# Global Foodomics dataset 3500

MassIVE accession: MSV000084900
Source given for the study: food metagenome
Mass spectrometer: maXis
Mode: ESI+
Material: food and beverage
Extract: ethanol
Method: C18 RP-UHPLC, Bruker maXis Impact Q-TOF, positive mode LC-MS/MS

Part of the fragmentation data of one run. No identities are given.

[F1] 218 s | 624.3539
477.9890 / 45, 540.0055 / 106, 622.0292 / 999

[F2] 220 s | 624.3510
540.0053 / 109, 622.0289 / 999

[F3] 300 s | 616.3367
331.9533 / 296, 393.9643 / 280, 413.9734 / 238, 455.9875 / 238, 475.9933 / 351, 477.9853 / 230, 540.0027 / 999, 558.0239 / 512

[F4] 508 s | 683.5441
184.0726 / 855, 185.0742 / 58, 353.2645 / 999, 354.2685 / 242, 495.4040 / 59

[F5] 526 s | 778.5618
146.9809 / 324, 184.0727 / 999, 269.1736 / 189, 351.2525 / 123, 369.2621 / 94, 392.2928 / 75, 597.4855 / 97, 599.5009 / 140, 721.4778 / 84, 723.4941 / 150

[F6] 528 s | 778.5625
146.9816 / 279, 184.0727 / 999, 229.1431 / 191, 269.1741 / 157, 307.3007 / 122, 351.2513 / 199, 369.2632 / 139, 392.2937 / 106, 599.5001 / 111, 723.4941 / 132

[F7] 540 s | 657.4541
133.1027 / 49, 184.0714 / 118, 267.1550 / 27, 657.4550 / 999

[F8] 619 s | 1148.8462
146.9816 / 101, 184.0731 / 999, 597.4866 / 102, 721.4786 / 177, 722.4822 / 62, 758.5707 / 430, 759.5722 / 218, 780.5531 / 603, 781.5565 / 275, 782.5596 / 88

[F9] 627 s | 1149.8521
146.9809 / 87, 184.0729 / 999, 597.4852 / 85, 721.4775 / 148, 758.5692 / 393, 759.5730 / 187, 760.5829 / 106, 780.5519 / 543, 781.5561 / 247, 782.5640 / 160

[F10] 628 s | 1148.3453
146.9803 / 75, 184.0727 / 999, 597.4857 / 89, 721.4791 / 157, 758.5702 / 413, 759.5725 / 194, 760.5820 / 143, 780.5525 / 614, 781.5546 / 289, 782.5642 / 197

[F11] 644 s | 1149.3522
146.9810 / 103, 184.0727 / 999, 721.4785 / 144, 758.5703 / 380, 759.5729 / 174, 760.5814 / 173, 780.5517 / 551, 781.5544 / 220, 782.5642 / 210, 783.5665 / 94

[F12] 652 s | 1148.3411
146.9806 / 79, 184.0725 / 999, 721.4780 / 116, 758.5696 / 336, 759.5721 / 144, 760.5829 / 140, 780.5514 / 500, 781.5567 / 218, 782.5652 / 198, 783.5690 / 75

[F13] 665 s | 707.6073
184.0730 / 42, 185.0779 / 8, 563.5282 / 9, 705.5884 / 24, 707.6055 / 999

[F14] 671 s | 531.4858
285.2662 / 54, 531.4858 / 999

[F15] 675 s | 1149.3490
146.9816 / 105, 184.0726 / 999, 721.4766 / 119, 722.4826 / 68, 758.5695 / 373, 759.5753 / 171, 760.5820 / 158, 780.5509 / 577, 781.5551 / 278, 782.5655 / 266

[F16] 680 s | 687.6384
184.0741 / 43, 685.4263 / 30, 685.6223 / 25, 687.6376 / 999

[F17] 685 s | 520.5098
184.0722 / 999, 381.3219 / 83, 517.3727 / 89

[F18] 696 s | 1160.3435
146.9816 / 184, 184.0727 / 226, 597.4860 / 111, 721.4795 / 285, 722.4817 / 90, 723.4904 / 92, 780.5515 / 999, 781.5547 / 456, 782.5641 / 478, 783.5723 / 182

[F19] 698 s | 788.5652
146.9812 / 177, 184.0731 / 999, 185.0742 / 57, 502.3267 / 54, 649.5157 / 57, 729.4809 / 156, 730.4846 / 77, 785.5764 / 67, 786.6017 / 94, 788.5598 / 102

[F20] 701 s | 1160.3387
146.9815 / 255, 184.0730 / 257, 597.4848 / 154, 721.4789 / 236, 722.4836 / 125, 723.4931 / 110, 780.5516 / 999, 781.5573 / 426, 782.5668 / 443, 783.5689 / 188

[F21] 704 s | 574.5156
573.4496 / 45, 573.4906 / 125, 574.5160 / 999

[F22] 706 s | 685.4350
685.4355 / 999

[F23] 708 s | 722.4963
495.2672 / 111, 551.3308 / 128, 552.3312 / 41, 607.3926 / 121, 608.3932 / 47, 663.4532 / 65, 685.4364 / 999, 686.4388 / 232

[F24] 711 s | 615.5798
615.4456 / 10, 615.5804 / 999

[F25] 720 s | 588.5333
310.3045 / 21, 588.5361 / 999

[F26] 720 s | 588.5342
310.3058 / 29, 588.5327 / 999

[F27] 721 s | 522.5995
184.0723 / 104, 270.2774 / 238, 271.2832 / 33, 283.2610 / 282, 284.2686 / 39, 288.2895 / 45, 522.5974 / 999

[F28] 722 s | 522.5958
184.0736 / 131, 270.2783 / 312, 271.2840 / 46, 283.2622 / 288, 522.5970 / 999

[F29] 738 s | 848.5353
146.9812 / 285, 597.4844 / 276, 598.4897 / 118, 721.4808 / 284, 722.4838 / 152, 723.4874 / 202, 780.5518 / 999, 781.5544 / 484, 782.5661 / 446, 783.5681 / 138

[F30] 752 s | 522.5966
184.0734 / 207, 270.2804 / 119, 283.2634 / 88, 381.3311 / 56, 522.5989 / 999

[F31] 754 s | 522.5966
184.0742 / 69, 270.2775 / 81, 283.2605 / 111, 381.3280 / 34, 522.5978 / 999

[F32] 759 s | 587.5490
585.5386 / 197, 587.5522 / 999

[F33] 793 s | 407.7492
86.0965 / 473, 124.9988 / 662, 163.0149 / 865, 174.9899 / 383, 184.0727 / 999, 185.0107 / 289, 189.0043 / 620, 191.0015 / 279, 199.0002 / 266, 334.1693 / 258

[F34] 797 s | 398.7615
124.9991 / 113, 163.0143 / 168, 184.0719 / 110, 313.2050 / 96, 319.1931 / 322, 331.2124 / 181, 337.2041 / 999, 338.2075 / 198, 339.2207 / 269, 355.2134 / 94

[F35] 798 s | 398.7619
86.0956 / 102, 115.9605 / 109, 163.0135 / 119, 313.2018 / 122, 319.1924 / 309, 331.2151 / 234, 337.2051 / 999, 338.2088 / 174, 339.2215 / 215, 355.2144 / 114
